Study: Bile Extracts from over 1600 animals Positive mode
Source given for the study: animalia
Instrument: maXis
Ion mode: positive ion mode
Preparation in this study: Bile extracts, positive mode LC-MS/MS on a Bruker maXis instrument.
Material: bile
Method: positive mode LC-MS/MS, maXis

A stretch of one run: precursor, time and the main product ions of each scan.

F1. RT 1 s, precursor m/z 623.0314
VERY STRONG (over 70%):
540.007, 623.033
STRONG (30 to 70%):
477.989, 558.017
MEDIUM (10 to 30%):
331.956, 393.970, 413.979, 415.971, 455.987, 475.994, 541.010
WEAK (up to 10%):
247.932, 269.938, 287.948, 289.943, 291.938, 311.948, 329.957, 333.949, 349.962, 351.961, 353.954, 457.983, 478.987

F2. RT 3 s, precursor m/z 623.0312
VERY STRONG (over 70%):
540.006, 623.033
STRONG (30 to 70%):
477.990, 558.016
MEDIUM (10 to 30%):
331.956, 393.970, 413.977, 415.971, 455.986, 475.994, 541.010
WEAK (up to 10%):
269.935, 287.947, 289.941, 290.926, 291.941, 311.947, 351.956, 353.957, 373.962, 395.965, 457.975

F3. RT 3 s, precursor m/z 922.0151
VERY STRONG (over 70%):
922.022
WEAK (up to 10%):
790.004, 800.841

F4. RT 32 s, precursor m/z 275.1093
VERY STRONG (over 70%):
275.107
MEDIUM (10 to 30%):
217.107
WEAK (up to 10%):
99.096, 112.074, 132.079, 139.992, 167.104, 170.054, 176.061, 181.122, 185.100, 186.071, 190.049, 214.097, 216.098, 230.140

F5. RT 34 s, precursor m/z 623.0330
VERY STRONG (over 70%):
540.004, 623.032
STRONG (30 to 70%):
477.988, 558.018
MEDIUM (10 to 30%):
331.955, 393.970, 413.974, 415.966, 455.987, 475.996, 541.014
WEAK (up to 10%):
125.992, 269.935, 285.955, 287.943, 289.945, 290.923, 329.960, 351.960, 353.953, 394.980, 457.988, 475.927, 478.985, 539.901

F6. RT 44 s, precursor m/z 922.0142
VERY STRONG (over 70%):
922.013
MEDIUM (10 to 30%):
280.093
WEAK (up to 10%):
333.924, 677.987

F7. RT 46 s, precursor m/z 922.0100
VERY STRONG (over 70%):
922.015
MEDIUM (10 to 30%):
104.105
WEAK (up to 10%):
280.087, 287.970, 312.052, 457.021, 473.077, 635.108, 889.940

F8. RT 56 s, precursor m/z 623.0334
VERY STRONG (over 70%):
540.007, 623.034
STRONG (30 to 70%):
477.992
MEDIUM (10 to 30%):
331.952, 393.971, 413.977, 415.973, 455.987, 475.992, 541.008, 558.018
WEAK (up to 10%):
125.991, 287.946, 289.942, 291.942, 292.924, 333.953, 351.967, 353.957, 395.964, 457.975, 478.986

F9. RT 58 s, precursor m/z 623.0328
VERY STRONG (over 70%):
540.007, 623.033
STRONG (30 to 70%):
477.991, 558.014
MEDIUM (10 to 30%):
331.953, 393.967, 413.976, 415.970, 455.990, 475.995
WEAK (up to 10%):
125.994, 289.943, 290.928, 291.945, 329.959, 351.959, 353.945, 373.964, 416.962, 457.981, 541.003, 559.022

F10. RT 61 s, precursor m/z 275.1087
VERY STRONG (over 70%):
275.111
MEDIUM (10 to 30%):
217.106
WEAK (up to 10%):
95.051, 99.106, 121.027, 126.037, 136.039, 147.065, 187.090, 200.982, 201.024, 214.073, 215.081, 216.103, 217.051, 218.105, 259.048, 259.072

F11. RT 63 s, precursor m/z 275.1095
VERY STRONG (over 70%):
275.108
MEDIUM (10 to 30%):
217.105
WEAK (up to 10%):
115.051, 129.065, 164.079, 166.046, 170.059, 172.058, 190.040, 192.041, 194.086, 202.992, 203.081, 216.062, 216.086, 218.117, 228.099, 246.083, 259.079

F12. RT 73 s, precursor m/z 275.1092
VERY STRONG (over 70%):
275.108
MEDIUM (10 to 30%):
217.105
WEAK (up to 10%):
217.182, 218.107

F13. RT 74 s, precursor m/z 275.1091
VERY STRONG (over 70%):
275.109
MEDIUM (10 to 30%):
217.105
WEAK (up to 10%):
179.082, 218.110

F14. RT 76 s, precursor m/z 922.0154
VERY STRONG (over 70%):
922.024
WEAK (up to 10%):
211.001, 506.968, 622.020, 644.021, 677.946, 791.023

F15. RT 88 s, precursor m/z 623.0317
VERY STRONG (over 70%):
540.006, 623.029
STRONG (30 to 70%):
477.988, 558.018
MEDIUM (10 to 30%):
331.950, 393.969, 413.974, 415.970, 455.988, 475.993, 541.009
WEAK (up to 10%):
125.992, 269.935, 287.949, 289.945, 290.925, 291.934, 309.950, 311.946, 329.953, 351.958, 353.958, 373.965, 395.962, 457.983, 478.990, 559.027

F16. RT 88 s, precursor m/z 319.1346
VERY STRONG (over 70%):
319.136
STRONG (30 to 70%):
261.130
WEAK (up to 10%):
119.088, 151.053, 152.932, 164.074, 176.934, 187.142, 195.006, 228.054, 262.138

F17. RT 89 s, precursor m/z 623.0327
VERY STRONG (over 70%):
540.006, 623.032
STRONG (30 to 70%):
477.987, 558.015
MEDIUM (10 to 30%):
331.954, 393.969, 413.977, 415.973, 455.987, 475.993, 541.007
WEAK (up to 10%):
125.992, 204.974, 287.944, 289.944, 291.937, 329.956, 351.957, 353.958, 354.940, 373.960, 395.966, 457.985, 478.981, 559.017

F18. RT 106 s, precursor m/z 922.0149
VERY STRONG (over 70%):
922.013
WEAK (up to 10%):
224.038, 445.199, 560.013, 637.970, 756.685, 789.918, 790.006

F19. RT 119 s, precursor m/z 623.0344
VERY STRONG (over 70%):
540.007, 623.032
STRONG (30 to 70%):
477.989, 558.016
MEDIUM (10 to 30%):
331.953, 351.959, 393.968, 413.978, 415.971, 455.989, 475.990, 541.013
WEAK (up to 10%):
269.938, 274.930, 287.948, 289.943, 290.928, 291.943, 329.956, 333.950, 353.955, 457.988, 478.978, 559.014

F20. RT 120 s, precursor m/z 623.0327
VERY STRONG (over 70%):
540.007, 623.033
STRONG (30 to 70%):
477.986, 558.015
MEDIUM (10 to 30%):
289.943, 331.952, 393.968, 413.978, 415.975, 455.987, 475.992, 541.008
WEAK (up to 10%):
269.939, 290.927, 291.938, 329.957, 333.944, 351.959, 353.957, 373.964, 391.969, 395.966, 457.981, 476.998, 478.991, 559.023

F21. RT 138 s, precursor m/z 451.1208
VERY STRONG (over 70%):
451.122
MEDIUM (10 to 30%):
331.172
WEAK (up to 10%):
142.937, 174.094, 179.073, 195.060, 233.070, 239.084, 243.115, 261.072, 265.092, 270.072, 283.129, 300.030, 305.122, 313.109, 327.089, 331.217, 332.170, 334.951, 335.109, 344.098, 347.176, 371.173

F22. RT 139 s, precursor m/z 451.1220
VERY STRONG (over 70%):
451.122
MEDIUM (10 to 30%):
331.169
WEAK (up to 10%):
142.940, 186.087, 194.099, 204.126, 221.086, 222.087, 239.097, 243.127, 245.073, 258.238, 261.074, 265.103, 283.080, 283.116, 289.129, 332.155, 332.176, 370.891, 371.163, 372.147, 379.387

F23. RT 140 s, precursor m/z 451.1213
VERY STRONG (over 70%):
451.121
STRONG (30 to 70%):
331.174
WEAK (up to 10%):
142.941, 195.060, 221.073, 232.087, 239.093, 240.098, 244.094, 265.099, 275.091, 283.104, 287.146, 306.028, 309.043, 309.119, 331.085, 332.177, 333.172, 371.161, 372.175

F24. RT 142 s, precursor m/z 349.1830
VERY STRONG (over 70%):
349.181
MEDIUM (10 to 30%):
130.053, 209.128
WEAK (up to 10%):
137.022, 151.039, 161.104, 183.030, 213.162, 217.091, 247.077, 289.047, 293.094, 314.051, 347.170

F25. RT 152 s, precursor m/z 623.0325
VERY STRONG (over 70%):
540.007, 623.033
STRONG (30 to 70%):
477.989, 558.018
MEDIUM (10 to 30%):
331.953, 393.969, 413.976, 415.975, 455.987, 475.993, 541.007
WEAK (up to 10%):
269.932, 287.947, 289.944, 290.926, 309.952, 349.961, 351.960, 395.961, 416.959, 457.988, 478.985, 559.017

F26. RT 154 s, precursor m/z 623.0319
VERY STRONG (over 70%):
540.006, 623.030
STRONG (30 to 70%):
477.988, 558.018
MEDIUM (10 to 30%):
331.951, 351.962, 393.969, 413.980, 415.974, 455.987, 475.994, 541.009
WEAK (up to 10%):
269.938, 287.946, 289.938, 329.950, 353.958, 395.957, 457.989, 478.994, 539.876

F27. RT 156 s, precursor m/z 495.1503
VERY STRONG (over 70%):
495.149
MEDIUM (10 to 30%):
183.081, 375.195
WEAK (up to 10%):
115.096, 161.067, 165.048, 170.056, 171.052, 172.065, 184.066, 199.068, 239.091, 239.167, 251.079, 274.059, 283.110, 285.115, 300.105, 307.128, 327.152, 332.130, 355.098, 365.150, 375.156, 376.209, 400.169, 413.035, 415.174, 428.233

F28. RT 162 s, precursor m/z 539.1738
VERY STRONG (over 70%):
539.174
MEDIUM (10 to 30%):
419.219
WEAK (up to 10%):
131.058, 140.070, 214.031, 216.103, 235.068, 249.016, 256.107, 280.995, 289.095, 308.032, 322.122, 363.159, 403.007, 407.008, 420.196, 420.226, 438.252, 440.232, 494.040

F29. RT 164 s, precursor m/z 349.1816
VERY STRONG (over 70%):
349.181
MEDIUM (10 to 30%):
226.085, 241.099, 256.095
WEAK (up to 10%):
138.054, 164.069, 166.052, 182.085, 186.085, 190.053, 198.091, 208.061, 209.061, 212.107, 214.075, 227.085, 228.091, 240.097, 242.082, 242.102, 255.115, 259.110, 260.103, 268.075, 269.078, 269.099, 271.080, 283.109, 284.090, 285.104, 286.086, 287.098, 301.113, 302.106, 319.127, 347.125

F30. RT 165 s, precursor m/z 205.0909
VERY STRONG (over 70%):
161.068, 181.039
STRONG (30 to 70%):
139.051, 145.019, 163.027, 183.082, 189.044, 205.093
MEDIUM (10 to 30%):
119.001, 134.058, 137.016, 151.021, 157.077, 161.105, 179.014, 184.082, 188.070, 199.036
WEAK (up to 10%):
100.078, 100.988, 141.048, 148.055, 188.048

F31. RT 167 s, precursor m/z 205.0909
VERY STRONG (over 70%):
181.039
STRONG (30 to 70%):
145.021, 161.063, 163.027, 183.073, 189.041, 205.091
MEDIUM (10 to 30%):
100.993, 119.004, 126.042, 137.012, 139.054, 146.016, 148.057, 155.022, 162.987, 164.075, 174.086, 179.018, 180.027
WEAK (up to 10%):
151.028, 161.009, 163.075, 175.037, 182.039

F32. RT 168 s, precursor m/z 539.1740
VERY STRONG (over 70%):
539.172
MEDIUM (10 to 30%):
419.221
WEAK (up to 10%):
142.935, 156.079, 163.102, 233.066, 239.089, 257.044, 262.048, 264.124, 265.112, 269.133, 285.071, 291.090, 302.065, 347.106, 348.132, 366.044, 377.148, 397.178, 403.079, 419.175, 420.230, 422.140, 424.125, 437.188, 437.225, 438.235, 439.203, 455.154, 459.227, 476.986, 537.152

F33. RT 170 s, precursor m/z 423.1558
VERY STRONG (over 70%):
363.162, 421.166
MEDIUM (10 to 30%):
305.158, 364.165, 423.155
WEAK (up to 10%):
251.084, 277.096, 365.150

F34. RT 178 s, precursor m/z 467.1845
VERY STRONG (over 70%):
407.187, 465.191
MEDIUM (10 to 30%):
408.192, 467.186
WEAK (up to 10%):
251.083, 349.159, 349.186, 409.189

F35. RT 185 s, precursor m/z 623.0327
VERY STRONG (over 70%):
540.007, 623.032
STRONG (30 to 70%):
477.991, 558.019
MEDIUM (10 to 30%):
331.957, 393.970, 413.975, 415.970, 455.986, 475.996, 541.007
WEAK (up to 10%):
269.940, 289.945, 291.940, 329.957, 333.951, 351.957, 352.937, 373.963, 395.969, 416.956, 457.984, 478.993, 559.017

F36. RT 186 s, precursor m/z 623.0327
VERY STRONG (over 70%):
540.008, 623.033
STRONG (30 to 70%):
477.986, 558.020
MEDIUM (10 to 30%):
393.970, 413.975, 415.974, 455.988, 475.993, 541.008
WEAK (up to 10%):
125.992, 204.975, 287.946, 289.942, 309.954, 329.954, 331.950, 351.951, 353.957, 395.969, 457.981, 478.991, 525.295, 559.018

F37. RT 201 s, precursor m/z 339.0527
VERY STRONG (over 70%):
149.059
STRONG (30 to 70%):
121.065, 147.043
MEDIUM (10 to 30%):
137.024, 137.059, 213.091, 229.016
WEAK (up to 10%):
103.054, 122.068, 136.081, 138.063, 150.066, 164.071, 165.056, 214.095, 241.090, 259.092

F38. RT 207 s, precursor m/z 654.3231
VERY STRONG (over 70%):
170.056, 172.071
STRONG (30 to 70%):
253.195, 271.205, 447.237
MEDIUM (10 to 30%):
448.239, 654.325
WEAK (up to 10%):
126.066, 171.059, 173.075, 254.199, 272.210, 289.213, 460.279, 478.295

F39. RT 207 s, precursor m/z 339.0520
VERY STRONG (over 70%):
149.060
STRONG (30 to 70%):
121.066, 147.045, 213.090
MEDIUM (10 to 30%):
119.041, 122.065, 137.024, 137.060, 150.060, 165.056, 166.062, 214.100, 241.083
WEAK (up to 10%):
97.075, 121.037, 126.053, 134.061, 145.087, 154.947, 163.037, 170.049, 181.057, 191.056, 196.080, 223.083, 224.081, 226.063, 229.014, 231.108, 244.126, 255.049, 256.065, 259.080, 286.073, 304.191, 323.084

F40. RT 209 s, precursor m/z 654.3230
VERY STRONG (over 70%):
170.056, 172.071
STRONG (30 to 70%):
253.194, 271.206, 447.234
MEDIUM (10 to 30%):
448.240, 654.317
WEAK (up to 10%):
126.070, 171.059, 173.077, 251.179, 253.163, 272.204, 285.083, 289.214, 303.127, 304.124, 343.135, 447.117, 460.278, 636.289
